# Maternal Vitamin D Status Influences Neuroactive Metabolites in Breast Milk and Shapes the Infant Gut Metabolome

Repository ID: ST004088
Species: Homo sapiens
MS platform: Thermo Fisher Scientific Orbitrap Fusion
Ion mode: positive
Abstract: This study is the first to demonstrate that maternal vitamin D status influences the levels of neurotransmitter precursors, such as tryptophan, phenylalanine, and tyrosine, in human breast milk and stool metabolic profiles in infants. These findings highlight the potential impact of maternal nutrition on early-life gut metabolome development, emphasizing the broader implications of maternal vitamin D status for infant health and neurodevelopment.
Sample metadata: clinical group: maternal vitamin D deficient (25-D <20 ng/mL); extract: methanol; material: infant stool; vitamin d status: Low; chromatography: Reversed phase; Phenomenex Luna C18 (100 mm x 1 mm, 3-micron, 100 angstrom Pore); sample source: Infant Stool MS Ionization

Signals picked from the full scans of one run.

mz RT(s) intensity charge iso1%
131.0492 427 1.0e5 1 12
371.3292 427 4.8e4 - -
107.0493 427 3.2e4 - -
536.3938 428 8.3e4 1 41
210.0761 428 6.4e4 1 14
256.1333 428 2.9e4 1 29
149.0597 429 1.3e5 1 10
357.1824 429 3.6e4 - -
264.6368 430 3.2e4 - -
181.0594 431 4.8e4 - -
255.6316 431 9.8e4 - -
166.0903 431 7.8e4 - -
198.0622 431 4.3e4 - -
166.0910 435 5.8e4 - -
166.0827 437 5.2e4 - -
166.0822 437 7.7e4 - -
371.3007 437 5.9e4 1 17
371.3307 442 5.2e4 - -
371.3287 443 6.1e4 - -
232.1543 443 4.1e4 - -
204.0867 445 5.5e4 - -
151.0615 445 1.4e5 - -
336.1715 446 2.9e4 - -
351.1762 447 5.3e4 - -
366.1953 447 3.9e4 - -
611.2660 447 3.4e4 - -
371.3286 449 5.3e4 - -
371.3005 451 5.0e4 1 24
231.1703 451 7.9e4 - -
137.0458 452 1.7e5 - -
159.9692 452 1.0e5 - -
240.1342 454 7.6e4 - -
290.1710 456 3.9e4 - -
443.1656 457 1.1e5 - -
359.1744 457 7.5e4 2 35
247.1288 459 3.4e4 - -
371.3007 459 5.7e4 1 24
340.1609 459 6.6e4 - -
224.0778 459 4.3e4 - -
312.1665 459 2.8e4 - -
